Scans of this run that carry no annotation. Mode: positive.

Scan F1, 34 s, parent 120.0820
| m/z | rel. int. |
|---|---|
| 63.9274 | 12 |
| 84.0759 | 11 |
| 91.0532 | 7 |
| 91.0779 | 9 |
| 92.0613 | 12 |
| 93.0691 | 10 |
| 102.0471 | 15 |
| 103.0553 | 100 |
| 104.0578 | 31 |
| 104.8550 | 7 |
| 105.0586 | 9 |
| 105.8588 | 10 |
| 106.0612 | 15 |
| 107.0730 | 10 |
| 117.0594 | 21 |
| 118.0643 | 36 |
| 120.0808 | 25 |

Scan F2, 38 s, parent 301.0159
| m/z | rel. int. |
|---|---|
| 107.0613 | 10 |
| 108.0686 | 27 |
| 109.0699 | 2 |
| 110.0740 | 2 |
| 129.1007 | 2 |
| 130.0636 | 2 |
| 158.0714 | 2 |
| 159.0781 | 4 |
| 169.0647 | 7 |
| 170.0700 | 3 |
| 185.0819 | 49 |
| 186.0897 | 100 |
| 187.0933 | 11 |
| 204.0305 | 23 |
| 205.0368 | 4 |
| 206.0279 | 5 |
| 219.0430 | 10 |
| 221.0579 | 62 |
| 222.0607 | 9 |
| 223.0547 | 14 |
| 224.0549 | 3 |
| 299.1668 | 2 |

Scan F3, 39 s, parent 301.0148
| m/z | rel. int. |
|---|---|
| 107.0614 | 12 |
| 108.0687 | 28 |
| 130.0665 | 3 |
| 157.1319 | 3 |
| 158.0712 | 3 |
| 159.0790 | 5 |
| 159.1146 | 4 |
| 168.0551 | 2 |
| 169.0622 | 7 |
| 170.0704 | 4 |
| 185.0821 | 58 |
| 186.0890 | 100 |
| 187.0926 | 13 |
| 204.0322 | 15 |
| 205.0333 | 2 |
| 206.0293 | 5 |
| 219.0430 | 8 |
| 220.0498 | 2 |
| 221.0589 | 58 |
| 222.0604 | 8 |
| 223.0557 | 15 |

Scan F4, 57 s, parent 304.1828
| m/z | rel. int. |
|---|---|
| 107.0648 | 17 |
| 108.0680 | 36 |
| 109.0739 | 20 |
| 110.0591 | 13 |
| 111.0270 | 16 |
| 114.0947 | 26 |
| 123.0393 | 20 |
| 130.0641 | 19 |
| 141.0623 | 11 |
| 145.1004 | 25 |
| 159.1153 | 42 |
| 159.1485 | 18 |
| 172.8600 | 14 |
| 185.0813 | 62 |
| 186.0893 | 100 |
| 187.0917 | 33 |
| 189.1666 | 11 |
| 195.0818 | 13 |
| 196.0254 | 11 |
| 198.9123 | 12 |
| 204.0242 | 15 |
| 206.0265 | 34 |
| 206.0797 | 11 |
| 220.1279 | 11 |
| 221.0581 | 23 |
| 223.0549 | 50 |
| 224.0549 | 26 |
| 245.1344 | 14 |

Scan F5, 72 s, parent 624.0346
| m/z | rel. int. |
|---|---|
| 289.9410 | 4 |
| 331.9562 | 3 |
| 351.9566 | 2 |
| 393.9673 | 6 |
| 413.9772 | 3 |
| 415.9680 | 3 |
| 455.9827 | 5 |
| 475.9949 | 3 |
| 477.9861 | 7 |
| 540.0068 | 18 |
| 541.0057 | 3 |
| 558.0173 | 6 |
| 622.0286 | 100 |
| 624.0313 | 3 |

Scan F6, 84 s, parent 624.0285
| m/z | rel. int. |
|---|---|
| 331.9528 | 2 |
| 351.9570 | 3 |
| 393.9702 | 5 |
| 415.9684 | 3 |
| 455.9897 | 3 |
| 457.9826 | 2 |
| 475.9932 | 3 |
| 477.9891 | 7 |
| 540.0056 | 16 |
| 541.0079 | 3 |
| 558.0173 | 6 |
| 622.0294 | 100 |
| 622.1359 | 2 |
| 624.0327 | 3 |

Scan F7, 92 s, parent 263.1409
| m/z | rel. int. |
|---|---|
| 87.0694 | 8 |
| 93.0750 | 9 |
| 103.0535 | 25 |
| 109.0775 | 8 |
| 111.0774 | 7 |
| 113.1188 | 7 |
| 118.0843 | 8 |
| 120.0817 | 100 |
| 122.0720 | 13 |
| 124.0845 | 7 |
| 129.1052 | 11 |
| 133.0328 | 7 |
| 134.0665 | 8 |
| 136.0840 | 9 |
| 149.1014 | 7 |
| 166.9427 | 7 |
| 177.0907 | 7 |
| 177.1384 | 9 |
| 181.1129 | 7 |
| 184.9882 | 8 |
| 200.1522 | 7 |
| 201.1165 | 8 |
| 201.8416 | 7 |
| 204.1043 | 7 |
| 211.1240 | 8 |
| 218.9354 | 12 |
| 220.0869 | 9 |
| 227.0384 | 9 |

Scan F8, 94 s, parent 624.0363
| m/z | rel. int. |
|---|---|
| 288.9311 | 2 |
| 331.9513 | 3 |
| 351.9569 | 2 |
| 393.9677 | 4 |
| 413.9776 | 3 |
| 415.9706 | 4 |
| 455.9887 | 4 |
| 475.9886 | 3 |
| 477.9882 | 7 |
| 540.0051 | 14 |
| 541.0132 | 2 |
| 558.0161 | 5 |
| 622.0291 | 100 |
| 624.0303 | 4 |

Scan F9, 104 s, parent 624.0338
| m/z | rel. int. |
|---|---|
| 289.9407 | 3 |
| 331.9532 | 4 |
| 351.9567 | 2 |
| 393.9677 | 3 |
| 413.9777 | 3 |
| 415.9741 | 2 |
| 455.9892 | 4 |
| 475.9936 | 4 |
| 477.9887 | 9 |
| 540.0061 | 13 |
| 541.0048 | 2 |
| 558.0176 | 4 |
| 622.0284 | 100 |
| 622.1165 | 3 |
| 624.0334 | 3 |

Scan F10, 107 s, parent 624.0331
| m/z | rel. int. |
|---|---|
| 289.9376 | 4 |
| 331.9500 | 6 |
| 351.9616 | 2 |
| 393.9717 | 4 |
| 413.9768 | 3 |
| 415.9669 | 4 |
| 455.9818 | 5 |
| 475.9939 | 3 |
| 477.9912 | 6 |
| 540.0061 | 14 |
| 558.0178 | 6 |
| 622.0289 | 100 |
| 624.0309 | 2 |

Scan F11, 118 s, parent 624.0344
| m/z | rel. int. |
|---|---|
| 331.9515 | 3 |
| 351.9584 | 3 |
| 393.9686 | 6 |
| 413.9696 | 2 |
| 415.9781 | 3 |
| 455.9855 | 2 |
| 475.9915 | 4 |
| 477.9890 | 8 |
| 540.0059 | 18 |
| 558.0131 | 5 |
| 622.0291 | 100 |
| 624.0294 | 5 |

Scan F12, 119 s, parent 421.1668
| m/z | rel. int. |
|---|---|
| 93.0672 | 12 |
| 104.0505 | 12 |
| 110.0740 | 12 |
| 125.0064 | 11 |
| 128.1087 | 13 |
| 138.0908 | 12 |
| 153.1133 | 12 |
| 160.0751 | 13 |
| 206.0369 | 13 |
| 208.0505 | 12 |
| 216.1120 | 14 |
| 222.1409 | 14 |
| 236.0574 | 12 |
| 257.1360 | 12 |
| 258.7885 | 13 |
| 265.1041 | 12 |
| 319.1493 | 12 |
| 331.2065 | 17 |
| 337.1812 | 18 |
| 339.1941 | 36 |
| 353.1723 | 17 |
| 355.1958 | 31 |
| 357.2000 | 30 |
| 359.2518 | 14 |
| 375.2208 | 16 |
| 403.1571 | 14 |
| 419.1674 | 12 |
| 421.1686 | 100 |

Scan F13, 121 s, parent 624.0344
| m/z | rel. int. |
|---|---|
| 290.9257 | 2 |
| 331.9490 | 4 |
| 353.9526 | 2 |
| 393.9677 | 5 |
| 455.9833 | 2 |
| 475.9972 | 3 |
| 477.9893 | 7 |
| 540.0040 | 15 |
| 541.0098 | 4 |
| 558.0198 | 7 |
| 622.0288 | 100 |
| 624.0347 | 4 |

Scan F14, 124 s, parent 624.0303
| m/z | rel. int. |
|---|---|
| 393.9702 | 3 |
| 413.9757 | 2 |
| 415.9769 | 2 |
| 455.9895 | 4 |
| 475.9940 | 5 |
| 477.9888 | 6 |
| 478.9852 | 2 |
| 540.0054 | 17 |
| 541.0116 | 2 |
| 558.0148 | 6 |
| 559.0230 | 2 |
| 622.0307 | 100 |
| 624.0289 | 3 |

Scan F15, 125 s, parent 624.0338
| m/z | rel. int. |
|---|---|
| 289.9403 | 3 |
| 331.9544 | 3 |
| 353.9538 | 2 |
| 391.9732 | 2 |
| 393.9699 | 5 |
| 415.9710 | 3 |
| 416.9632 | 2 |
| 455.9820 | 4 |
| 475.9942 | 3 |
| 477.9883 | 11 |
| 540.0049 | 15 |
| 541.0024 | 2 |
| 558.0231 | 6 |
| 622.0294 | 100 |
| 624.0382 | 2 |

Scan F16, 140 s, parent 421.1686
| m/z | rel. int. |
|---|---|
| 69.9329 | 7 |
| 102.0550 | 7 |
| 110.0753 | 9 |
| 128.1066 | 7 |
| 136.0717 | 11 |
| 173.0876 | 7 |
| 173.1243 | 7 |
| 187.0078 | 8 |
| 195.1265 | 8 |
| 228.1659 | 9 |
| 236.1156 | 8 |
| 240.1677 | 7 |
| 245.0938 | 10 |
| 266.0433 | 7 |
| 284.1573 | 7 |
| 313.2090 | 7 |
| 331.2186 | 12 |
| 335.1656 | 10 |
| 337.1994 | 8 |
| 355.1928 | 9 |
| 357.2068 | 9 |
| 359.1203 | 8 |
| 359.2635 | 7 |
| 361.1501 | 12 |
| 376.2135 | 8 |
| 403.1465 | 18 |
| 404.1637 | 9 |
| 421.1674 | 100 |

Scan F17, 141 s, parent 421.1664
| m/z | rel. int. |
|---|---|
| 100.9656 | 10 |
| 126.0562 | 10 |
| 129.1017 | 14 |
| 136.0809 | 10 |
| 138.0520 | 14 |
| 139.0253 | 10 |
| 140.0655 | 10 |
| 162.0961 | 10 |
| 208.1137 | 10 |
| 225.0480 | 10 |
| 245.0958 | 22 |
| 247.9776 | 12 |
| 269.0605 | 10 |
| 284.1506 | 10 |
| 302.1730 | 11 |
| 336.1853 | 18 |
| 339.1989 | 22 |
| 341.1639 | 11 |
| 345.1739 | 11 |
| 347.1391 | 14 |
| 355.2054 | 19 |
| 356.8862 | 11 |
| 357.2094 | 21 |
| 358.2108 | 10 |
| 361.1424 | 28 |
| 376.2183 | 16 |
| 403.1604 | 17 |
| 421.1663 | 100 |

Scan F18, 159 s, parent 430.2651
| m/z | rel. int. |
|---|---|
| 141.1142 | 8 |
| 143.1179 | 100 |
| 143.8404 | 8 |
| 144.1173 | 8 |
| 148.0765 | 8 |
| 152.1017 | 9 |
| 157.1297 | 14 |
| 161.0928 | 8 |
| 167.0797 | 9 |
| 171.1125 | 73 |
| 175.0991 | 9 |
| 183.0725 | 9 |
| 183.1153 | 16 |
| 195.0902 | 8 |
| 195.1485 | 8 |
| 203.1043 | 8 |
| 203.1363 | 12 |
| 215.1411 | 10 |
| 228.1358 | 20 |
| 231.0784 | 9 |
| 235.1025 | 10 |
| 242.0410 | 10 |
| 245.1745 | 10 |
| 291.0744 | 9 |
| 297.2039 | 9 |
| 376.0706 | 9 |
| 400.1310 | 10 |
| 411.1765 | 10 |

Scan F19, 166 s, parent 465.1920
| m/z | rel. int. |
|---|---|
| 136.0727 | 26 |
| 140.0700 | 14 |
| 141.0928 | 10 |
| 153.0001 | 11 |
| 179.0884 | 11 |
| 226.0895 | 11 |
| 231.2897 | 11 |
| 234.0793 | 11 |
| 256.1060 | 11 |
| 257.1505 | 11 |
| 264.1365 | 11 |
| 272.1205 | 11 |
| 276.1262 | 12 |
| 286.9851 | 11 |
| 307.6879 | 12 |
| 311.2161 | 11 |
| 317.1232 | 10 |
| 321.7572 | 11 |
| 324.8515 | 10 |
| 354.9543 | 12 |
| 375.2133 | 13 |
| 384.4503 | 11 |
| 405.1666 | 21 |
| 406.1852 | 13 |
| 426.0565 | 11 |
| 447.1842 | 16 |
| 448.1876 | 12 |
| 465.1925 | 100 |

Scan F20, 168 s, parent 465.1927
| m/z | rel. int. |
|---|---|
| 132.0601 | 16 |
| 136.0754 | 25 |
| 140.0701 | 18 |
| 144.0836 | 17 |
| 144.9558 | 16 |
| 164.0326 | 17 |
| 168.1002 | 16 |
| 183.1190 | 18 |
| 186.1279 | 16 |
| 187.1077 | 21 |
| 209.1040 | 18 |
| 215.1079 | 17 |
| 226.1315 | 15 |
| 232.0378 | 15 |
| 263.1362 | 16 |
| 275.1787 | 17 |
| 283.1317 | 35 |
| 289.1186 | 19 |
| 297.9410 | 16 |
| 298.0886 | 22 |
| 321.3511 | 17 |
| 323.1467 | 15 |
| 405.1326 | 16 |
| 405.1745 | 26 |
| 447.1815 | 27 |
| 449.2378 | 17 |
| 450.2326 | 16 |
| 465.1955 | 100 |

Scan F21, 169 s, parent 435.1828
| m/z | rel. int. |
|---|---|
| 120.0800 | 7 |
| 127.9941 | 5 |
| 130.0836 | 4 |
| 136.0765 | 6 |
| 138.0684 | 5 |
| 157.1306 | 7 |
| 159.0851 | 4 |
| 161.0702 | 5 |
| 167.0814 | 4 |
| 188.0775 | 7 |
| 207.1126 | 6 |
| 219.1501 | 6 |
| 244.1331 | 6 |
| 245.0906 | 4 |
| 253.1060 | 7 |
| 257.1318 | 6 |
| 282.1204 | 4 |
| 287.1070 | 17 |
| 288.1722 | 5 |
| 295.0696 | 4 |
| 295.1790 | 4 |
| 318.1099 | 4 |
| 323.1534 | 4 |
| 327.1787 | 4 |
| 347.1822 | 8 |
| 361.1470 | 52 |
| 395.2049 | 6 |
| 435.1821 | 100 |

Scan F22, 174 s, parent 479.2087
| m/z | rel. int. |
|---|---|
| 110.0698 | 12 |
| 120.0819 | 18 |
| 136.0768 | 24 |
| 156.0750 | 12 |
| 162.0503 | 12 |
| 173.1301 | 18 |
| 177.1037 | 13 |
| 183.0787 | 16 |
| 189.0854 | 16 |
| 215.0816 | 19 |
| 217.1124 | 15 |
| 218.1475 | 12 |
| 229.1244 | 18 |
| 230.1550 | 12 |
| 244.0941 | 16 |
| 245.1308 | 17 |
| 266.1434 | 12 |
| 299.1224 | 13 |
| 310.1343 | 20 |
| 319.1243 | 13 |
| 331.1402 | 36 |
| 345.1513 | 12 |
| 359.2570 | 13 |
| 359.6549 | 13 |
| 405.1671 | 24 |
| 406.1827 | 25 |
| 445.6636 | 12 |
| 479.2071 | 100 |

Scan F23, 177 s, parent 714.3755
| m/z | rel. int. |
|---|---|
| 155.0807 | 51 |
| 172.1079 | 25 |
| 204.0946 | 17 |
| 212.1017 | 35 |
| 226.1545 | 15 |
| 227.1669 | 16 |
| 254.1466 | 17 |
| 283.1760 | 100 |
| 296.1645 | 14 |
| 303.1667 | 20 |
| 311.1688 | 33 |
| 317.1386 | 19 |
| 341.1841 | 15 |
| 355.1968 | 18 |
| 377.1814 | 21 |
| 394.2130 | 19 |
| 395.2003 | 19 |
| 435.1974 | 14 |
| 448.2554 | 18 |
| 457.2423 | 79 |
| 458.2356 | 20 |
| 483.2943 | 26 |
| 493.2765 | 27 |
| 511.2853 | 39 |
| 514.2549 | 59 |
| 515.2628 | 35 |
| 568.3030 | 21 |
| 714.3768 | 31 |

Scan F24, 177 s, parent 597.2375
| m/z | rel. int. |
|---|---|
| 74.1057 | 14 |
| 101.0735 | 12 |
| 145.0661 | 14 |
| 146.0613 | 12 |
| 174.0514 | 13 |
| 193.0606 | 12 |
| 210.1461 | 14 |
| 219.1384 | 13 |
| 243.1496 | 14 |
| 277.1114 | 15 |
| 299.0197 | 16 |
| 307.0822 | 14 |
| 313.1800 | 16 |
| 315.0966 | 14 |
| 319.1816 | 13 |
| 320.0345 | 13 |
| 324.9211 | 13 |
| 338.1345 | 14 |
| 352.1108 | 17 |
| 365.2144 | 13 |
| 399.1221 | 13 |
| 411.1406 | 12 |
| 429.0371 | 13 |
| 438.2220 | 15 |
| 447.2645 | 15 |
| 464.4264 | 16 |
| 520.1010 | 14 |
| 597.2374 | 100 |

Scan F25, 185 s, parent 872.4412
| m/z | rel. int. |
|---|---|
| 155.0800 | 50 |
| 186.0872 | 35 |
| 187.1109 | 24 |
| 212.1081 | 22 |
| 283.1757 | 18 |
| 305.1473 | 18 |
| 311.1657 | 24 |
| 344.1441 | 27 |
| 345.0112 | 18 |
| 362.1665 | 22 |
| 377.1754 | 24 |
| 394.2109 | 21 |
| 439.2279 | 17 |
| 461.2323 | 26 |
| 493.2776 | 22 |
| 496.2650 | 25 |
| 511.2913 | 50 |
| 513.2705 | 17 |
| 537.5430 | 26 |
| 598.2740 | 20 |
| 615.3102 | 67 |
| 619.2682 | 19 |
| 672.3315 | 100 |
| 673.3389 | 34 |
| 674.3297 | 31 |
| 678.3388 | 19 |
| 696.3680 | 27 |
| 872.4446 | 86 |

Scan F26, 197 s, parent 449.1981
| m/z | rel. int. |
|---|---|
| 97.0869 | 6 |
| 120.0812 | 20 |
| 122.0750 | 7 |
| 128.0773 | 6 |
| 129.1010 | 8 |
| 136.0755 | 7 |
| 138.0941 | 6 |
| 159.0721 | 9 |
| 169.1303 | 7 |
| 185.0868 | 8 |
| 187.0704 | 7 |
| 199.1032 | 6 |
| 200.1440 | 7 |
| 212.0997 | 6 |
| 213.0709 | 11 |
| 215.1396 | 18 |
| 217.0892 | 6 |
| 240.0260 | 7 |
| 247.1073 | 6 |
| 265.1534 | 7 |
| 267.1434 | 6 |
| 277.0948 | 6 |
| 283.1288 | 6 |
| 297.1150 | 7 |
| 315.1494 | 8 |
| 329.2080 | 6 |
| 417.1647 | 8 |
| 449.1972 | 100 |

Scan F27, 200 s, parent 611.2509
| m/z | rel. int. |
|---|---|
| 111.0460 | 9 |
| 147.1153 | 14 |
| 159.0909 | 9 |
| 229.1472 | 21 |
| 239.0599 | 9 |
| 243.0844 | 9 |
| 251.1522 | 10 |
| 263.1018 | 10 |
| 265.1218 | 12 |
| 287.1674 | 9 |
| 298.0923 | 14 |
| 301.1165 | 9 |
| 312.3538 | 9 |
| 317.1109 | 14 |
| 332.0650 | 9 |
| 347.0969 | 10 |
| 350.0473 | 9 |
| 389.2833 | 9 |
| 402.0580 | 9 |
| 403.1598 | 12 |
| 410.1167 | 9 |
| 417.1722 | 28 |
| 418.1754 | 11 |
| 446.1930 | 9 |
| 477.1856 | 9 |
| 537.2162 | 9 |
| 593.2393 | 12 |
| 611.2486 | 100 |

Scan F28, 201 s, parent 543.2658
| m/z | rel. int. |
|---|---|
| 110.0726 | 38 |
| 111.0731 | 6 |
| 122.0724 | 6 |
| 164.1184 | 6 |
| 166.0585 | 6 |
| 171.1470 | 7 |
| 173.1247 | 5 |
| 182.0800 | 6 |
| 195.0877 | 10 |
| 229.1525 | 6 |
| 237.1350 | 9 |
| 265.1310 | 8 |
| 279.1326 | 100 |
| 280.1357 | 18 |
| 281.1371 | 5 |
| 306.1179 | 5 |
| 322.1496 | 6 |
| 324.1273 | 10 |
| 336.2014 | 30 |
| 337.2102 | 5 |
| 373.1320 | 7 |
| 393.2267 | 9 |
| 439.1587 | 28 |
| 440.1596 | 5 |
| 476.2115 | 17 |
| 482.1996 | 7 |
| 510.1918 | 16 |
| 522.2666 | 9 |

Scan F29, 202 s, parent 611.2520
| m/z | rel. int. |
|---|---|
| 161.0947 | 7 |
| 173.1238 | 8 |
| 209.0665 | 10 |
| 215.1401 | 10 |
| 217.0966 | 7 |
| 224.0974 | 9 |
| 245.0997 | 8 |
| 287.1209 | 7 |
| 297.1523 | 11 |
| 302.1691 | 9 |
| 318.1449 | 8 |
| 332.1629 | 10 |
| 348.0600 | 8 |
| 362.0366 | 7 |
| 388.6516 | 7 |
| 398.0896 | 7 |
| 403.1569 | 13 |
| 411.2015 | 9 |
| 414.1885 | 7 |
| 417.1703 | 16 |
| 462.6966 | 7 |
| 463.1753 | 8 |
| 537.2107 | 17 |
| 540.2837 | 8 |
| 546.7065 | 8 |
| 571.7024 | 8 |
| 580.7396 | 7 |
| 611.2512 | 100 |

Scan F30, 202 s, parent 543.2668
| m/z | rel. int. |
|---|---|
| 110.0718 | 51 |
| 136.0774 | 9 |
| 166.0596 | 5 |
| 182.0800 | 7 |
| 195.0872 | 15 |
| 233.1270 | 5 |
| 237.1356 | 6 |
| 279.1334 | 100 |
| 280.1351 | 19 |
| 296.1314 | 4 |
| 302.0988 | 4 |
| 306.1169 | 7 |
| 318.1898 | 4 |
| 319.1970 | 6 |
| 324.1308 | 8 |
| 336.2022 | 24 |
| 337.2029 | 4 |
| 341.1552 | 4 |
| 373.1291 | 5 |
| 393.2245 | 6 |
| 439.1567 | 24 |
| 440.1610 | 8 |
| 476.2102 | 9 |
| 482.1990 | 7 |
| 510.1902 | 15 |
| 511.2036 | 4 |
| 522.2639 | 4 |
| 540.2169 | 5 |

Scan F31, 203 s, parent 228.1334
| m/z | rel. int. |
|---|---|
| 60.0453 | 3 |
| 104.9670 | 2 |
| 111.0836 | 2 |
| 119.0635 | 3 |
| 126.0545 | 2 |
| 127.0561 | 4 |
| 128.9628 | 2 |
| 130.0690 | 2 |
| 136.0924 | 2 |
| 143.9643 | 2 |
| 145.0652 | 5 |
| 146.1140 | 3 |
| 151.0640 | 2 |
| 153.0565 | 4 |
| 154.0643 | 39 |
| 155.0686 | 7 |
| 166.0372 | 3 |
| 178.9843 | 2 |
| 179.0628 | 5 |
| 180.0675 | 8 |
| 180.9880 | 4 |
| 181.0755 | 100 |
| 181.9536 | 2 |
| 182.0782 | 12 |
| 183.0815 | 6 |
| 199.0856 | 57 |
| 200.0901 | 11 |
| 209.0719 | 7 |

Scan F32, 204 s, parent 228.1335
| m/z | rel. int. |
|---|---|
| 91.0563 | 3 |
| 111.0459 | 4 |
| 124.9650 | 3 |
| 126.0593 | 3 |
| 129.0667 | 3 |
| 137.0100 | 4 |
| 140.9231 | 3 |
| 142.0651 | 3 |
| 152.0723 | 3 |
| 153.0577 | 5 |
| 154.0647 | 57 |
| 155.0655 | 12 |
| 156.0698 | 4 |
| 163.9080 | 3 |
| 164.1524 | 3 |
| 178.0866 | 3 |
| 179.0610 | 6 |
| 179.9590 | 3 |
| 180.0688 | 3 |
| 181.0759 | 100 |
| 182.0800 | 16 |
| 182.1227 | 4 |
| 199.0874 | 53 |
| 200.0879 | 12 |
| 209.0236 | 5 |
| 209.0718 | 5 |
| 212.1418 | 3 |
| 221.0935 | 3 |

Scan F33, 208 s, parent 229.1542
| m/z | rel. int. |
|---|---|
| 110.0741 | 9 |
| 113.9645 | 7 |
| 115.9582 | 9 |
| 118.9422 | 7 |
| 122.0660 | 10 |
| 124.9895 | 7 |
| 127.0542 | 24 |
| 140.0467 | 9 |
| 153.0618 | 7 |
| 154.0666 | 44 |
| 155.0639 | 24 |
| 155.9749 | 8 |
| 164.9103 | 8 |
| 166.9170 | 8 |
| 173.0771 | 8 |
| 179.0601 | 7 |
| 180.0697 | 7 |
| 181.0758 | 100 |
| 182.0798 | 39 |
| 183.0802 | 15 |
| 186.0196 | 8 |
| 198.1199 | 8 |
| 199.0847 | 37 |
| 200.0894 | 25 |
| 206.9740 | 7 |
| 209.0720 | 11 |
| 214.0308 | 8 |
| 227.0862 | 8 |

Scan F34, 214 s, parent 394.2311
| m/z | rel. int. |
|---|---|
| 110.0727 | 10 |
| 119.0490 | 11 |
| 120.0799 | 24 |
| 128.1057 | 9 |
| 129.1047 | 8 |
| 133.0877 | 6 |
| 136.0768 | 100 |
| 137.0766 | 11 |
| 150.0940 | 6 |
| 164.0704 | 18 |
| 166.0858 | 6 |
| 169.1321 | 9 |
| 183.1142 | 6 |
| 199.1077 | 6 |
| 215.1410 | 6 |
| 230.1577 | 6 |
| 231.1722 | 7 |
| 235.1408 | 7 |
| 249.1619 | 13 |
| 250.1663 | 8 |
| 263.1039 | 6 |
| 268.1276 | 6 |
| 279.1315 | 8 |
| 295.1918 | 6 |
| 309.1519 | 6 |
| 347.1784 | 9 |
| 392.2120 | 6 |
| 392.2438 | 6 |

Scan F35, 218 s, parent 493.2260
| m/z | rel. int. |
|---|---|
| 110.0700 | 13 |
| 120.0806 | 21 |
| 129.1039 | 8 |
| 132.1027 | 8 |
| 136.0747 | 18 |
| 143.1160 | 15 |
| 156.0128 | 22 |
| 159.0738 | 8 |
| 159.0919 | 10 |
| 159.1119 | 8 |
| 162.1212 | 7 |
| 166.0513 | 8 |
| 171.1160 | 9 |
| 185.1672 | 15 |
| 187.1054 | 8 |
| 200.1354 | 9 |
| 201.1219 | 7 |
| 207.1072 | 8 |
| 209.1124 | 10 |
| 215.1379 | 13 |
| 226.1155 | 8 |
| 256.1299 | 8 |
| 257.0993 | 8 |
| 265.1220 | 7 |
| 279.1332 | 14 |
| 321.1302 | 9 |
| 419.1835 | 13 |
| 493.2238 | 100 |

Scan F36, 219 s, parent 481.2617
| m/z | rel. int. |
|---|---|
| 110.0704 | 6 |
| 113.0785 | 6 |
| 120.0824 | 7 |
| 123.0591 | 5 |
| 124.0788 | 6 |
| 126.0539 | 7 |
| 129.1044 | 12 |
| 130.0529 | 6 |
| 136.0762 | 12 |
| 149.0867 | 6 |
| 159.0718 | 6 |
| 173.0168 | 5 |
| 215.1420 | 7 |
| 221.1376 | 7 |
| 223.1105 | 9 |
| 229.1606 | 6 |
| 243.1183 | 6 |
| 252.1074 | 5 |
| 278.1195 | 6 |
| 283.1326 | 7 |
| 287.0160 | 7 |
| 288.1651 | 5 |
| 290.1061 | 6 |
| 307.0015 | 5 |
| 322.1462 | 6 |
| 435.2708 | 6 |
| 479.2010 | 8 |
| 481.2603 | 100 |

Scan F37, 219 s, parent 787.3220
| m/z | rel. int. |
|---|---|
| 142.0200 | 8 |
| 155.0712 | 9 |
| 156.0099 | 11 |
| 165.0193 | 8 |
| 181.1073 | 7 |
| 184.0779 | 7 |
| 199.0998 | 7 |
| 226.1524 | 11 |
| 229.1508 | 8 |
| 285.0207 | 15 |
| 325.1350 | 8 |
| 338.7300 | 9 |
| 343.0865 | 7 |
| 422.7112 | 8 |
| 424.9947 | 8 |
| 438.6793 | 7 |
| 493.0712 | 8 |
| 500.0341 | 8 |
| 531.9992 | 8 |
| 578.0794 | 8 |
| 585.2320 | 7 |
| 593.2431 | 12 |
| 608.4726 | 9 |
| 610.2391 | 8 |
| 611.2432 | 10 |
| 659.1101 | 9 |
| 785.2957 | 8 |
| 787.3224 | 100 |

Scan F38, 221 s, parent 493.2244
| m/z | rel. int. |
|---|---|
| 110.0712 | 23 |
| 120.0830 | 21 |
| 129.0638 | 26 |
| 129.1020 | 28 |
| 136.0757 | 63 |
| 156.0089 | 30 |
| 159.1133 | 34 |
| 173.1276 | 24 |
| 185.1622 | 22 |
| 193.1071 | 21 |
| 195.1093 | 22 |
| 198.1223 | 24 |
| 201.1178 | 20 |
| 205.0964 | 24 |
| 215.1383 | 47 |
| 216.1496 | 22 |
| 233.1349 | 24 |
| 239.1148 | 21 |
| 247.1357 | 21 |
| 251.1084 | 20 |
| 279.1338 | 23 |
| 290.1264 | 22 |
| 303.1544 | 20 |
| 356.1835 | 21 |
| 379.1201 | 28 |
| 388.1851 | 23 |
| 491.1833 | 22 |
| 493.2275 | 100 |

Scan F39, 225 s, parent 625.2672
| m/z | rel. int. |
|---|---|
| 136.0778 | 5 |
| 187.1424 | 7 |
| 191.0826 | 4 |
| 213.0748 | 6 |
| 215.1386 | 4 |
| 269.9369 | 4 |
| 285.0148 | 4 |
| 289.9461 | 6 |
| 290.0073 | 5 |
| 311.9417 | 4 |
| 327.1286 | 6 |
| 332.9526 | 4 |
| 350.9549 | 4 |
| 391.9756 | 6 |
| 393.9675 | 5 |
| 417.1746 | 13 |
| 418.1744 | 4 |
| 475.9912 | 7 |
| 477.9891 | 9 |
| 491.1931 | 4 |
| 540.0044 | 14 |
| 541.0096 | 6 |
| 558.0153 | 4 |
| 607.2598 | 5 |
| 622.0274 | 81 |
| 622.1190 | 4 |
| 623.0352 | 35 |
| 625.2668 | 100 |

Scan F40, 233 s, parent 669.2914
| m/z | rel. int. |
|---|---|
| 92.0574 | 6 |
| 120.0762 | 6 |
| 129.1021 | 6 |
| 147.0749 | 10 |
| 185.0811 | 6 |
| 187.1062 | 13 |
| 200.1351 | 7 |
| 207.1176 | 9 |
| 231.1696 | 9 |
| 245.0950 | 6 |
| 249.1272 | 6 |
| 294.0387 | 6 |
| 308.9792 | 6 |
| 313.1106 | 7 |
| 323.0813 | 6 |
| 387.1402 | 7 |
| 417.1587 | 6 |
| 431.0972 | 6 |
| 442.2164 | 8 |
| 445.2254 | 7 |
| 504.1536 | 7 |
| 512.1833 | 6 |
| 521.2019 | 6 |
| 576.8322 | 6 |
| 595.2698 | 11 |
| 622.0220 | 6 |
| 651.2816 | 13 |
| 669.2904 | 100 |

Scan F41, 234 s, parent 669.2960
| m/z | rel. int. |
|---|---|
| 137.0913 | 7 |
| 155.0722 | 9 |
| 173.0796 | 9 |
| 187.1050 | 10 |
| 197.1779 | 9 |
| 199.1180 | 8 |
| 215.1358 | 7 |
| 242.1955 | 7 |
| 258.1493 | 7 |
| 268.1642 | 7 |
| 295.1581 | 7 |
| 296.1937 | 9 |
| 301.1486 | 10 |
| 307.0051 | 8 |
| 313.1092 | 13 |
| 328.1138 | 7 |
| 346.6560 | 7 |
| 378.9979 | 7 |
| 383.2043 | 16 |
| 399.2576 | 13 |
| 414.1725 | 8 |
| 462.2000 | 9 |
| 538.2067 | 8 |
| 622.0366 | 7 |
| 625.2622 | 10 |
| 635.2915 | 8 |
| 663.7980 | 7 |
| 669.2931 | 100 |

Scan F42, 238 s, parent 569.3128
| m/z | rel. int. |
|---|---|
| 120.0801 | 4 |
| 121.0826 | 4 |
| 129.1020 | 6 |
| 130.0656 | 3 |
| 133.0281 | 4 |
| 136.0777 | 5 |
| 143.1206 | 6 |
| 156.0124 | 7 |
| 171.1187 | 5 |
| 179.0694 | 4 |
| 183.1541 | 3 |
| 197.1310 | 4 |
| 199.1788 | 5 |
| 201.1232 | 5 |
| 211.1311 | 3 |
| 212.1069 | 4 |
| 213.1615 | 5 |
| 228.1057 | 4 |
| 229.1609 | 7 |
| 233.1255 | 3 |
| 243.1695 | 4 |
| 245.1134 | 8 |
| 247.1215 | 3 |
| 309.1089 | 4 |
| 338.0764 | 3 |
| 371.1526 | 6 |
| 510.2155 | 4 |
| 569.3136 | 100 |

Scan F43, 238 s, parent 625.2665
| m/z | rel. int. |
|---|---|
| 111.0438 | 5 |
| 159.0928 | 4 |
| 167.1172 | 5 |
| 171.1502 | 5 |
| 187.1089 | 6 |
| 199.1443 | 6 |
| 208.9621 | 4 |
| 217.1185 | 5 |
| 289.9381 | 8 |
| 298.2050 | 7 |
| 329.9589 | 8 |
| 393.9677 | 5 |
| 413.9706 | 7 |
| 415.9775 | 9 |
| 417.1693 | 4 |
| 418.1859 | 5 |
| 443.1872 | 5 |
| 455.9849 | 6 |
| 475.9945 | 11 |
| 477.9849 | 6 |
| 540.0051 | 9 |
| 541.0060 | 6 |
| 558.0117 | 7 |
| 559.0153 | 6 |
| 622.0284 | 100 |
| 623.0323 | 42 |
| 623.2635 | 6 |
| 625.2685 | 25 |

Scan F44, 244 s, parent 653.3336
| m/z | rel. int. |
|---|---|
| 109.0418 | 3 |
| 110.0718 | 3 |
| 120.0798 | 4 |
| 127.0959 | 3 |
| 129.1017 | 4 |
| 173.1343 | 4 |
| 181.0725 | 3 |
| 199.0721 | 4 |
| 215.1151 | 3 |
| 227.1757 | 3 |
| 230.1158 | 3 |
| 250.0945 | 3 |
| 274.1130 | 3 |
| 282.0530 | 3 |
| 293.1216 | 3 |
| 307.1233 | 4 |
| 326.2044 | 3 |
| 330.1402 | 3 |
| 332.1839 | 3 |
| 341.1692 | 3 |
| 385.1794 | 3 |
| 394.7238 | 3 |
| 400.7112 | 3 |
| 426.6761 | 3 |
| 437.0900 | 3 |
| 448.2225 | 3 |
| 639.2418 | 3 |
| 653.3326 | 100 |

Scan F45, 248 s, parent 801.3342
| m/z | rel. int. |
|---|---|
| 131.0774 | 5 |
| 141.0586 | 6 |
| 147.0790 | 7 |
| 186.1007 | 5 |
| 212.1041 | 7 |
| 285.0859 | 8 |
| 299.1362 | 7 |
| 325.1894 | 6 |
| 338.1340 | 5 |
| 345.1465 | 5 |
| 349.0732 | 5 |
| 405.2440 | 5 |
| 417.1727 | 7 |
| 425.1013 | 5 |
| 441.1432 | 5 |
| 446.1002 | 5 |
| 471.2549 | 7 |
| 482.2336 | 5 |
| 497.6722 | 5 |
| 528.2555 | 5 |
| 577.2625 | 5 |
| 601.4471 | 5 |
| 607.2551 | 6 |
| 669.2943 | 5 |
| 670.4313 | 5 |
| 700.4731 | 5 |
| 714.6538 | 5 |
| 801.3354 | 100 |

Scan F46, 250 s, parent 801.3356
| m/z | rel. int. |
|---|---|
| 155.0695 | 9 |
| 173.0727 | 8 |
| 185.1258 | 6 |
| 201.1264 | 6 |
| 213.0996 | 7 |
| 229.1494 | 6 |
| 257.1729 | 7 |
| 261.9829 | 7 |
| 307.1618 | 7 |
| 308.1171 | 6 |
| 333.0833 | 7 |
| 339.1192 | 8 |
| 343.1323 | 7 |
| 370.0886 | 6 |
| 372.1910 | 8 |
| 397.1979 | 8 |
| 472.2635 | 6 |
| 514.1832 | 10 |
| 531.0781 | 6 |
| 542.5548 | 6 |
| 576.6765 | 7 |
| 634.9526 | 6 |
| 657.1724 | 7 |
| 668.9909 | 6 |
| 669.2816 | 8 |
| 709.8900 | 6 |
| 732.1196 | 6 |
| 801.3367 | 100 |

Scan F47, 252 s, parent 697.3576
| m/z | rel. int. |
|---|---|
| 97.0301 | 6 |
| 120.0791 | 7 |
| 123.0769 | 8 |
| 156.1438 | 4 |
| 173.1216 | 5 |
| 197.0554 | 5 |
| 201.1259 | 4 |
| 213.1621 | 5 |
| 229.1556 | 8 |
| 253.1164 | 4 |
| 263.0526 | 4 |
| 263.1461 | 6 |
| 265.1199 | 5 |
| 310.1550 | 6 |
| 321.1310 | 10 |
| 328.0853 | 5 |
| 328.1897 | 4 |
| 350.2107 | 5 |
| 369.2300 | 5 |
| 399.6622 | 5 |
| 424.1391 | 5 |
| 476.7281 | 4 |
| 502.5670 | 5 |
| 512.5803 | 4 |
| 517.0453 | 5 |
| 553.5279 | 5 |
| 563.3097 | 5 |
| 697.3613 | 100 |

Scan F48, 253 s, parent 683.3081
| m/z | rel. int. |
|---|---|
| 149.0334 | 7 |
| 159.0661 | 7 |
| 164.0670 | 7 |
| 187.0648 | 9 |
| 187.1736 | 7 |
| 201.0798 | 10 |
| 201.1210 | 10 |
| 203.0931 | 10 |
| 212.0955 | 9 |
| 214.1587 | 10 |
| 226.1526 | 8 |
| 331.1709 | 9 |
| 352.1429 | 8 |
| 355.1084 | 7 |
| 370.1731 | 7 |
| 384.1976 | 7 |
| 385.2191 | 9 |
| 411.2302 | 9 |
| 418.0939 | 7 |
| 420.1734 | 7 |
| 428.7200 | 8 |
| 455.0994 | 8 |
| 476.2217 | 7 |
| 550.7721 | 7 |
| 572.2994 | 7 |
| 680.3428 | 10 |
| 681.3449 | 9 |
| 683.3077 | 100 |

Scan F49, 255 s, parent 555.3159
| m/z | rel. int. |
|---|---|
| 120.0783 | 7 |
| 127.0869 | 10 |
| 129.1006 | 7 |
| 132.0993 | 7 |
| 136.0781 | 7 |
| 155.0774 | 9 |
| 159.0900 | 6 |
| 183.1494 | 13 |
| 199.1079 | 6 |
| 199.1830 | 9 |
| 201.1207 | 6 |
| 215.1337 | 7 |
| 217.1171 | 7 |
| 227.1003 | 7 |
| 227.1757 | 10 |
| 229.1161 | 6 |
| 229.1541 | 100 |
| 230.1593 | 10 |
| 240.0917 | 6 |
| 258.1123 | 6 |
| 259.1066 | 6 |
| 266.1170 | 7 |
| 284.1203 | 10 |
| 309.1896 | 6 |
| 326.2226 | 7 |
| 327.1623 | 6 |
| 384.7005 | 6 |
| 394.1734 | 6 |

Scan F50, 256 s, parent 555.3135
| m/z | rel. int. |
|---|---|
| 120.0818 | 9 |
| 122.0674 | 9 |
| 129.1069 | 8 |
| 129.1277 | 11 |
| 136.0790 | 13 |
| 155.0700 | 16 |
| 160.0812 | 9 |
| 182.0814 | 9 |
| 183.1486 | 13 |
| 195.1076 | 11 |
| 197.1278 | 9 |
| 199.1824 | 17 |
| 211.1430 | 9 |
| 217.1187 | 8 |
| 227.1040 | 9 |
| 227.1730 | 19 |
| 229.1543 | 100 |
| 230.1555 | 21 |
| 242.0843 | 8 |
| 244.0926 | 8 |
| 244.1284 | 11 |
| 258.1435 | 8 |
| 284.1243 | 11 |
| 330.2028 | 14 |
| 342.2324 | 9 |
| 349.1552 | 8 |
| 445.1983 | 10 |
| 455.2287 | 8 |

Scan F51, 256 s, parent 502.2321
| m/z | rel. int. |
|---|---|
| 104.0553 | 8 |
| 120.0828 | 11 |
| 136.0778 | 6 |
| 139.0855 | 10 |
| 140.0937 | 6 |
| 155.0828 | 8 |
| 159.0607 | 20 |
| 164.0742 | 7 |
| 167.0807 | 6 |
| 171.1082 | 8 |
| 178.0529 | 5 |
| 183.1487 | 7 |
| 195.0791 | 7 |
| 229.1537 | 100 |
| 230.1539 | 15 |
| 231.1669 | 5 |
| 256.0742 | 13 |
| 263.1400 | 8 |
| 267.1333 | 6 |
| 272.1625 | 6 |
| 274.0860 | 9 |
| 283.1035 | 5 |
| 309.1459 | 28 |
| 310.1469 | 14 |
| 326.1165 | 12 |
| 371.1423 | 6 |
| 485.2030 | 8 |
| 499.2680 | 5 |

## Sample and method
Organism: Homo sapiens
Instrument: maXis
Study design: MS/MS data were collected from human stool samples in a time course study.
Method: maXis instrument, MS/MS
Material: stool
Title: Human Stool Study from Human Stool
